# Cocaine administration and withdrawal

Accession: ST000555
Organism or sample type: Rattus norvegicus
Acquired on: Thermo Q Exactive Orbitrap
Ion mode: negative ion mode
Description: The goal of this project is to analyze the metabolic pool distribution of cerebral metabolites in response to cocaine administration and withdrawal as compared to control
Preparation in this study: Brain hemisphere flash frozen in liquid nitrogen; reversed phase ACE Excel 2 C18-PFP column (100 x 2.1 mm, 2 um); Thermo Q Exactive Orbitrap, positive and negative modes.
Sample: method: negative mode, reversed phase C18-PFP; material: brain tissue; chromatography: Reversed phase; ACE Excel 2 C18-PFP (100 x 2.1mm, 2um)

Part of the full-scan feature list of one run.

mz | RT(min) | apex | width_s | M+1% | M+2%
999.6 | 5.92 | 6.7e3 | 2 | - | -
956.7 | 5.93 | 3.1e4 | 2 | - | -
285.3 | 5.93 | 2.6e4 | 2 | - | -
115.0 | 5.93 | 2.0e4 | 44 | - | -
406.5 | 5.93 | 1.2e4 | 2 | - | -
172.3 | 5.93 | 8.4e3 | 2 | - | -
985.9 | 5.93 | 8.1e3 | 4 | - | -
395.6 | 5.93 | 7.8e3 | 6 | - | -
706.5 | 5.93 | 6.0e3 | 2 | - | -
337.4 | 5.93 | 2.3e4 | 4 | 35 | -
851.7 | 5.93 | 2.2e4 | 3 | - | -
883.4 | 5.93 | 1.6e4 | 3 | - | -
317.3 | 5.93 | 1.2e4 | 2 | - | -
297.3 | 5.93 | 1.1e4 | 4 | - | -
919.8 | 5.93 | 9.9e3 | 4 | - | -
692.3 | 5.93 | 9.8e3 | 4 | - | -
749.7 | 5.93 | 9.2e3 | 5 | - | -
622.5 | 5.93 | 8.6e3 | 5 | - | -
623.1 | 5.93 | 8.4e3 | 4 | - | -
229.0 | 5.93 | 8.2e3 | 10 | - | -
598.6 | 5.93 | 6.6e3 | 6 | - | -
368.4 | 5.94 | 2.8e4 | 5 | - | -
727.6 | 5.94 | 1.6e4 | 12 | - | -
810.1 | 5.94 | 1.5e4 | 6 | - | -
871.1 | 5.94 | 1.5e4 | 2 | - | -
382.3 | 5.94 | 1.4e4 | 2 | - | -
981.5 | 5.94 | 1.3e4 | 2 | 98 | -
725.7 | 5.94 | 1.1e4 | 9 | - | -
690.5 | 5.94 | 1.1e4 | 2 | - | -
930.1 | 5.94 | 9.0e3 | 8 | - | -
968.7 | 5.94 | 7.8e3 | 4 | - | -
620.7 | 5.95 | 2.5e4 | 15 | - | -
858.5 | 5.95 | 1.8e4 | 3 | - | -
763.7 | 5.95 | 1.7e4 | 4 | - | -
341.2 | 5.95 | 1.6e4 | 2 | - | -
983.1 | 5.95 | 1.5e4 | 3 | - | -
923.3 | 5.95 | 1.4e4 | 5 | - | -
241.2 | 5.95 | 1.3e4 | 8 | 28 | -
595.2 | 5.95 | 1.0e4 | 3 | - | -
825.9 | 5.95 | 1.0e4 | 2 | - | -
451.5 | 5.95 | 1.0e4 | 13 | - | -
684.7 | 5.95 | 8.6e3 | 5 | - | -
433.1 | 5.95 | 8.5e3 | 3 | - | -
383.4 | 5.95 | 8.5e3 | 4 | - | -
401.2 | 5.95 | 8.4e3 | 3 | - | -
792.7 | 5.95 | 7.8e3 | 8 | - | -
806.2 | 5.95 | 7.7e3 | 4 | - | -
971.2 | 5.95 | 6.6e3 | 7 | - | -
310.5 | 5.95 | 6.4e3 | 6 | - | -
854.6 | 5.95 | 6.1e3 | 5 | - | -
827.6 | 5.95 | 1.6e4 | 5 | - | -
812.7 | 5.95 | 1.4e4 | 2 | - | -
944.1 | 5.95 | 1.3e4 | 3 | - | -
735.6 | 5.95 | 1.1e4 | 9 | - | -
920.3 | 5.95 | 1.0e4 | 6 | - | -
604.7 | 5.95 | 8.8e3 | 3 | - | -
537.6 | 5.95 | 8.5e3 | 2 | - | -
984.9 | 5.95 | 8.2e3 | 5 | - | -
992.7 | 5.95 | 7.9e3 | 2 | - | -
699.5 | 5.95 | 6.9e3 | 3 | - | -
893.8 | 5.95 | 6.7e3 | 3 | - | -
679.3 | 5.95 | 6.5e3 | 5 | - | -
541.7 | 5.96 | 1.7e4 | 2 | - | -
475.4 | 5.96 | 1.4e4 | 4 | - | -
796.4 | 5.96 | 9.3e3 | 6 | - | -
935.2 | 5.96 | 8.5e3 | 8 | - | -
820.0 | 5.96 | 8.1e3 | 5 | - | -
426.5 | 5.96 | 6.9e3 | 6 | - | -
553.4 | 5.96 | 6.4e3 | 5 | - | -
895.3 | 5.97 | 2.0e4 | 5 | - | -
724.6 | 5.97 | 1.9e4 | 6 | - | -
892.3 | 5.97 | 1.7e4 | 3 | - | -
955.8 | 5.97 | 1.2e4 | 2 | - | -
677.6 | 5.97 | 1.1e4 | 2 | - | -
933.1 | 5.97 | 9.6e3 | 11 | - | -
512.3 | 5.97 | 8.6e3 | 3 | - | -
720.6 | 5.97 | 7.1e3 | 2 | - | -
478.6 | 5.97 | 6.6e3 | 8 | - | -
916.2 | 5.98 | 2.7e4 | 20 | - | -
734.5 | 5.98 | 2.5e4 | 4 | - | -
690.9 | 5.98 | 1.5e4 | 5 | - | -
880.6 | 5.98 | 1.2e4 | 3 | - | -
962.8 | 5.98 | 1.0e4 | 3 | - | -
348.5 | 5.98 | 9.5e3 | 3 | - | -
935.7 | 5.98 | 8.8e3 | 5 | - | -
709.0 | 5.98 | 8.7e3 | 4 | - | -
336.4 | 5.98 | 8.3e3 | 3 | - | -
907.3 | 5.98 | 8.1e3 | 3 | - | -
465.4 | 5.98 | 6.6e3 | 8 | - | -
976.8 | 5.98 | 2.2e4 | 4 | - | -
773.6 | 5.98 | 2.0e4 | 2 | 51 | -
199.1 | 5.98 | 1.6e4 | 15 | - | -
620.1 | 5.98 | 1.6e4 | 5 | - | -
822.4 | 5.98 | 1.5e4 | 8 | - | -
911.1 | 5.98 | 1.5e4 | 6 | - | -
708.5 | 5.98 | 9.2e3 | 6 | - | -
407.4 | 5.98 | 9.1e3 | 8 | - | -
219.2 | 5.98 | 8.1e3 | 5 | - | -
389.4 | 5.98 | 8.0e3 | 3 | - | -
425.4 | 5.98 | 6.8e3 | 10 | - | -
